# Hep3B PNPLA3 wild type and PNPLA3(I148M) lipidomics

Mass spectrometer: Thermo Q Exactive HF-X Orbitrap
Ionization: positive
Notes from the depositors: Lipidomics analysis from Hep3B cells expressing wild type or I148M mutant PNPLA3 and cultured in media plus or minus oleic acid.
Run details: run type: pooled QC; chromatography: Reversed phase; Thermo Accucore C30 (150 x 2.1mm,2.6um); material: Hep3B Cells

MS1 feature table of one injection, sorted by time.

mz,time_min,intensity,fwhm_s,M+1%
920.708,17.41,9.0e5,17,-
828.646,17.43,1.4e6,7,44
674.582,17.43,1.2e6,9,38
878.700,17.43,7.2e5,30,-
854.694,17.44,7.1e5,19,-
1155.326,17.46,2.1e6,5,113
269.226,17.46,1.7e6,9,-
624.628,17.46,5.6e5,5,57
648.628,17.46,5.5e5,5,-
1283.157,17.49,7.6e6,6,83
668.617,17.49,2.8e6,7,47
1310.167,17.49,2.2e6,6,113
673.574,17.49,1.9e6,5,-
819.666,17.49,7.3e5,22,29
1325.196,17.49,5.8e5,7,72
694.634,17.50,4.9e6,5,47
699.589,17.50,3.9e6,4,45
1246.162,17.50,2.6e6,5,94
1288.112,17.50,1.9e6,6,92
395.352,17.50,1.2e6,5,28
715.562,17.50,1.1e6,5,-
339.289,17.50,8.6e5,5,25
600.607,17.52,9.6e5,6,49
834.717,17.52,8.0e5,6,60
659.597,17.52,7.7e5,5,-
860.734,17.53,7.4e5,9,-
861.735,17.53,6.6e5,7,-
720.651,17.53,6.5e5,7,40
865.689,17.55,6.6e5,7,-
826.713,17.55,6.4e5,8,-
995.911,17.56,7.3e5,6,68
724.659,17.56,6.6e5,5,-
678.688,17.58,1.1e6,4,58
656.631,17.59,2.0e6,4,46
647.558,17.61,1.2e6,7,45
662.644,17.62,1.2e6,4,-
642.603,17.62,7.9e5,5,39
854.659,17.64,1.2e6,7,53
644.634,17.64,7.9e5,4,-
822.673,17.65,2.6e6,34,57
894.692,17.65,1.1e6,18,55
816.650,17.65,1.0e6,8,63
786.637,17.67,5.7e5,6,-
676.660,17.68,5.5e6,6,51
698.642,17.68,4.3e6,6,51
658.649,17.68,3.8e6,6,53
271.151,17.68,1.3e6,137,-
720.697,17.68,1.0e6,6,46
608.634,17.72,7.1e6,5,47
630.616,17.72,1.4e6,5,42
1740.478,17.72,5.9e5,4,73
652.673,17.73,8.0e5,5,-
638.647,17.76,6.3e5,6,55
736.645,17.78,5.8e5,14,60
1030.804,17.81,1.2e6,10,78
1056.820,17.84,2.8e6,6,71
603.534,17.84,9.9e5,8,46
1229.345,17.87,1.6e6,5,-
688.601,17.89,3.0e6,6,46
656.629,17.89,2.2e6,6,48
1230.347,17.89,2.1e6,5,101
678.687,17.89,1.6e6,6,50
856.677,17.89,1.2e6,6,59
383.331,17.89,1.0e6,6,-
1306.273,17.89,6.1e5,3,96
829.716,17.90,4.1e6,18,57
1322.264,17.90,3.6e6,4,86
614.623,17.90,2.6e6,4,41
862.749,17.90,2.4e6,7,65
1300.282,17.90,2.2e6,4,75
836.733,17.90,1.6e6,7,70
264.268,17.90,1.1e6,4,-
867.704,17.90,1.1e6,8,46
840.728,17.92,2.9e6,4,-
822.718,17.92,8.0e5,5,64
735.569,17.98,1.5e6,6,41
721.581,17.99,5.9e5,7,54
838.691,18.05,1.2e6,10,47
234.097,18.07,9.1e5,188,-
852.645,18.07,6.9e5,6,55
676.661,18.08,8.9e5,5,51
698.643,18.08,5.8e5,6,59
995.911,18.12,1.4e6,7,63
664.663,18.12,6.5e5,4,-
914.723,18.16,7.5e5,6,55
1362.944,18.16,7.3e5,12,78
817.610,18.18,3.7e6,6,61
622.650,18.18,1.8e6,6,51
833.584,18.18,1.3e6,5,50
854.699,18.18,6.7e5,29,64
796.699,18.18,6.1e5,6,46
795.628,18.20,6.6e6,5,58
839.664,18.20,3.5e6,6,66
711.569,18.20,1.6e6,7,46
652.660,18.20,1.5e6,6,46
868.676,18.20,7.4e5,5,-
671.576,18.20,5.6e5,9,57
890.780,18.21,5.2e6,6,74
1388.960,18.21,3.1e6,11,88
895.736,18.21,2.8e6,6,66
917.794,18.21,1.7e6,7,62
855.744,18.21,8.0e5,6,64
573.488,18.21,7.4e5,7,43
911.708,18.21,7.1e5,7,56
370.355,18.21,7.0e5,14,-
864.765,18.22,3.8e6,7,65
869.720,18.22,2.1e6,7,64
940.739,18.22,1.9e6,6,62
1438.975,18.22,8.7e5,11,78
1371.933,18.22,7.0e5,8,69
843.704,18.22,5.7e5,4,-
1303.365,18.24,1.7e6,5,121
838.749,18.24,1.1e6,6,67
864.708,18.25,1.9e6,7,58
788.676,18.25,1.8e6,10,61
762.660,18.27,8.1e5,6,48
945.751,18.29,8.2e5,12,51
793.633,18.29,6.0e5,7,51
964.796,18.30,1.6e6,6,83
938.781,18.30,1.6e6,7,66
940.795,18.30,1.2e6,13,-
969.752,18.30,1.0e6,6,62
943.737,18.30,7.6e5,6,74
664.661,18.33,3.0e6,5,-
646.650,18.33,2.4e6,5,46
1397.949,18.33,1.4e6,9,89
888.765,18.33,1.4e6,7,71
1419.928,18.33,9.3e5,8,84
912.765,18.33,6.0e5,5,40
696.650,18.35,2.3e6,5,61
1464.990,18.35,1.7e6,10,88
898.722,18.35,1.7e6,17,-
688.633,18.35,6.5e5,10,-
738.661,18.36,7.6e6,8,52
722.666,18.36,5.5e6,5,49
712.645,18.36,3.1e6,6,61
727.621,18.36,2.5e6,5,51
743.617,18.36,1.8e6,9,-
423.383,18.36,1.5e6,5,27
339.289,18.36,7.9e5,6,-
313.274,18.36,6.8e5,8,-
652.661,18.38,1.4e6,5,51
759.591,18.38,6.5e5,8,-
769.631,18.39,2.5e6,20,-
493.425,18.39,6.3e5,9,40
866.780,18.41,3.8e6,5,64
940.740,18.41,3.2e6,4,64
871.736,18.41,2.4e6,5,-
890.723,18.41,2.2e6,7,67
575.503,18.41,1.5e6,5,-
766.682,18.41,1.5e6,19,-
549.488,18.41,1.2e6,6,49
744.620,18.41,7.9e5,10,31
934.804,18.41,7.7e5,14,91
785.606,18.41,7.5e5,18,-
898.761,18.41,6.4e5,4,-
945.696,18.41,5.6e5,4,-
1423.963,18.42,1.8e6,9,63
1491.006,18.42,1.5e6,14,-
687.571,18.42,1.2e6,7,46
662.681,18.42,1.2e6,4,44
1445.942,18.42,1.1e6,7,97
864.706,18.42,1.1e6,10,-
883.776,18.42,1.0e6,4,66
840.763,18.42,9.3e5,4,58
908.789,18.42,5.9e5,10,87
916.739,18.44,1.8e6,9,-
899.725,18.44,1.1e6,18,-
369.351,18.45,2.6e6,9,-
971.710,18.47,1.1e6,5,81
994.769,18.47,6.1e5,5,-
966.754,18.48,5.6e6,6,70
1058.835,18.48,2.0e6,6,76
1492.009,18.48,1.4e6,14,-
844.680,18.48,7.9e5,8,-
605.549,18.48,7.2e5,8,44
1402.975,18.50,1.2e6,9,90
964.796,18.50,9.5e5,5,-
670.633,18.50,6.2e5,9,-
840.707,18.51,6.6e6,9,71
814.692,18.51,5.2e6,5,-
903.661,18.51,1.7e6,5,56
887.688,18.51,1.6e6,5,63
845.661,18.51,1.2e6,10,-
865.709,18.51,1.0e6,11,-
776.748,18.51,9.4e5,5,45
819.646,18.51,7.7e5,8,59
940.796,18.53,3.9e6,5,74
914.780,18.53,1.9e6,7,75
804.683,18.53,1.7e6,23,55
945.752,18.53,1.2e6,6,55
1449.979,18.53,1.0e6,8,84
909.744,18.53,9.7e5,5,50
993.769,18.53,8.2e5,9,-
696.650,18.53,8.0e5,5,-
1471.956,18.53,7.7e5,8,71
383.330,18.54,2.5e6,5,-
1378.383,18.54,1.7e6,5,122
830.697,18.54,1.3e6,28,62
1377.382,18.54,1.2e6,5,-
1350.372,18.56,7.5e6,5,129
367.336,18.56,8.7e5,7,39
992.769,18.56,8.0e5,5,-
1428.990,18.57,1.9e6,8,82
603.534,18.57,1.1e6,17,-
892.794,18.59,6.2e6,9,68
918.811,18.59,6.0e6,5,84
897.751,18.59,3.1e6,6,42
923.767,18.59,2.6e6,6,76
945.822,18.59,1.8e6,5,60
871.735,18.59,1.5e6,5,-
577.519,18.59,1.4e6,17,-
883.776,18.59,1.2e6,4,61
658.647,18.59,1.2e6,5,54
680.703,18.59,8.1e5,5,47
747.664,18.59,7.8e5,153,-
1364.959,18.59,7.8e5,14,82
939.741,18.59,7.6e5,4,-
913.723,18.59,7.2e5,5,38
770.634,18.60,1.3e6,9,35
857.760,18.60,9.1e5,4,66
862.749,18.62,2.1e6,5,61
836.733,18.62,1.5e6,5,58
847.699,18.62,1.3e6,17,-
872.711,18.65,3.1e6,31,62
1373.949,18.65,8.7e5,11,88
802.695,18.65,6.4e5,9,55
678.676,18.66,6.5e6,5,48
916.739,18.66,5.4e6,5,68
1390.975,18.66,5.4e6,12,79
660.665,18.66,4.7e6,6,47
700.658,18.66,2.2e6,5,-
846.696,18.66,2.2e6,26,-
921.695,18.66,1.2e6,5,48
722.713,18.66,6.3e5,7,56
890.780,18.69,7.0e6,6,68
864.765,18.69,5.1e6,6,60
947.711,18.69,1.9e6,6,67
369.351,18.71,3.8e6,11,33
1399.964,18.71,3.3e6,9,98
1455.006,18.71,1.3e6,10,85
384.325,18.71,8.8e5,11,36
963.684,18.71,7.8e5,5,69
1517.022,18.71,6.5e5,11,95
916.795,18.72,2.8e6,15,89
795.647,18.72,2.6e6,17,55
967.818,18.72,2.4e6,19,73
753.679,18.72,1.8e6,9,31
1421.942,18.72,1.6e6,10,84
811.622,18.72,7.8e5,19,52
685.555,18.72,6.5e5,8,52
663.571,18.74,1.5e6,5,47
828.710,18.74,1.0e6,11,-
966.812,18.74,9.3e5,10,-
757.630,18.74,8.5e5,7,49
971.773,18.74,8.3e5,7,-
295.227,18.74,8.0e5,9,-
845.663,18.75,3.8e6,5,37
887.652,18.75,1.6e6,9,69
861.637,18.75,1.3e6,5,67
726.660,18.75,1.3e6,6,55
277.216,18.75,7.9e5,7,-
778.692,18.77,4.3e6,19,66
752.676,18.78,3.6e6,9,-
922.755,18.78,1.1e6,8,-
521.456,18.78,6.8e5,10,-
871.678,18.80,5.0e6,9,40
942.810,18.80,2.3e6,6,69
1447.957,18.80,1.9e6,9,105
948.767,18.80,1.1e6,12,-
573.487,18.80,1.0e6,14,40
1519.036,18.80,7.0e5,27,-
970.831,18.80,5.6e5,9,-
1425.978,18.81,4.8e6,8,85
1493.021,18.81,3.7e6,10,96
783.645,18.81,8.0e5,19,-
802.764,18.81,7.2e5,5,74
909.748,18.81,6.8e5,7,75
800.688,18.81,6.2e5,18,-
904.796,18.81,5.6e5,4,66
954.790,18.82,1.6e6,6,61
790.760,18.82,1.4e6,5,56
776.749,18.82,7.2e5,8,-
1424.390,18.84,6.1e6,4,139
913.668,18.84,2.1e6,9,66
1453.401,18.84,1.7e6,4,92
1451.402,18.84,9.1e5,4,118
928.772,18.84,8.5e5,6,69
897.694,18.85,6.0e6,10,56
577.519,18.85,1.5e6,9,-
858.692,18.85,8.6e5,8,52
883.732,18.85,7.0e5,12,66
854.724,18.87,1.9e6,12,55
866.778,18.87,1.5e6,6,64
840.763,18.87,6.2e5,5,46
973.726,18.88,2.2e6,5,65
995.785,18.88,2.0e6,6,68
1404.990,18.88,1.5e6,9,78
682.615,18.88,1.0e6,4,-
989.700,18.88,9.1e5,5,69
804.710,18.90,3.6e6,24,65
1451.995,18.90,2.6e6,10,84
947.710,18.90,2.1e6,5,60
1473.972,18.90,1.4e6,10,97
994.785,18.90,1.2e6,11,-
963.684,18.90,8.0e5,4,60
599.503,18.90,7.1e5,12,59
923.711,18.91,2.5e6,11,64
964.796,18.91,1.3e6,5,84
938.780,18.91,8.2e5,6,78
939.684,18.91,8.0e5,13,74
809.662,18.91,7.7e5,12,54
994.843,18.94,8.9e5,8,73
1431.006,18.96,3.4e6,10,79
947.839,18.96,7.5e5,18,54
1413.981,18.96,5.8e5,7,-
920.823,18.97,2.1e6,23,86
969.829,18.97,1.1e6,8,-
899.762,18.97,1.1e6,7,53
926.785,18.97,6.3e5,17,-
821.663,18.99,5.1e6,5,62
894.809,18.99,2.1e6,6,54
837.637,18.99,1.5e6,7,68
847.677,19.00,6.3e6,7,57
790.692,19.00,5.5e6,6,51
863.651,19.00,1.9e6,7,63
896.711,19.00,1.1e6,5,-
956.770,19.00,9.7e5,9,66
930.755,19.00,8.7e5,5,65
795.647,19.02,1.1e6,5,-
1495.036,19.03,3.5e6,9,92
1457.020,19.05,2.9e6,10,87
367.336,19.05,2.1e6,5,-
992.828,19.05,9.8e5,5,70
966.810,19.05,8.6e5,14,-
1366.976,19.05,7.2e5,11,82
218.211,19.05,7.0e5,43,-
760.672,19.05,6.5e5,13,-
214.446,19.06,1.2e6,11,-
297.242,19.06,8.1e5,5,-
688.520,19.06,7.4e5,186,-
878.817,19.06,6.5e5,6,-
774.658,19.06,5.5e5,5,-
495.440,19.08,7.1e6,5,31
813.637,19.08,5.0e6,12,54
549.488,19.08,4.9e6,16,43
880.733,19.08,4.8e6,4,-
787.622,19.08,4.6e6,8,55
745.627,19.08,4.1e6,4,57
822.716,19.08,3.8e6,8,67
467.409,19.08,3.7e6,6,30
848.733,19.08,3.5e6,10,65
1392.989,19.08,2.8e6,12,84
1541.363,19.08,1.8e6,7,121
808.739,19.08,1.6e6,7,53
761.604,19.08,1.3e6,4,63
1520.305,19.08,1.3e6,4,92
682.614,19.08,1.2e6,4,-
1546.319,19.08,1.2e6,7,-
796.705,19.08,1.1e6,4,-
799.270,19.08,8.6e5,11,-
760.524,19.08,8.1e5,5,-
1489.335,19.08,8.0e5,4,98
786.225,19.08,7.9e5,11,-
1548.327,19.08,7.8e5,7,-
772.933,19.08,7.7e5,6,-
339.289,19.08,6.3e5,11,-
709.622,19.08,5.8e5,9,-
1498.409,19.09,4.8e6,4,144
854.723,19.09,2.6e6,5,65
523.473,19.09,2.4e6,6,36
1515.349,19.09,1.7e6,5,105
1567.380,19.09,1.3e6,7,108
999.743,19.09,1.3e6,5,-
383.330,19.09,1.2e6,5,-
1021.798,19.09,9.9e5,8,-
724.681,19.09,9.2e5,5,-
1403.987,19.09,7.9e5,9,-
408.368,19.09,6.3e5,42,-
420.332,19.09,5.7e5,15,-
918.811,19.10,6.7e6,9,65
493.425,19.10,5.1e6,6,36
520.509,19.10,2.9e6,5,34
750.696,19.10,1.7e6,5,56
949.725,19.10,1.2e6,15,88
1423.961,19.10,9.4e5,14,99
1525.420,19.10,9.3e5,4,145
892.796,19.12,3.8e6,10,57
973.725,19.12,1.6e6,4,75
778.763,19.12,1.4e6,4,-
1547.321,19.12,1.3e6,7,-
989.700,19.12,8.8e5,4,-
1572.336,19.12,7.2e5,14,108
965.699,19.12,6.4e5,8,-
906.754,19.13,6.1e6,9,67
804.779,19.13,5.2e6,4,64
911.709,19.13,5.9e5,6,-
1598.352,19.13,5.9e5,11,147
1401.979,19.15,2.1e6,11,89
875.752,19.15,1.6e6,12,-
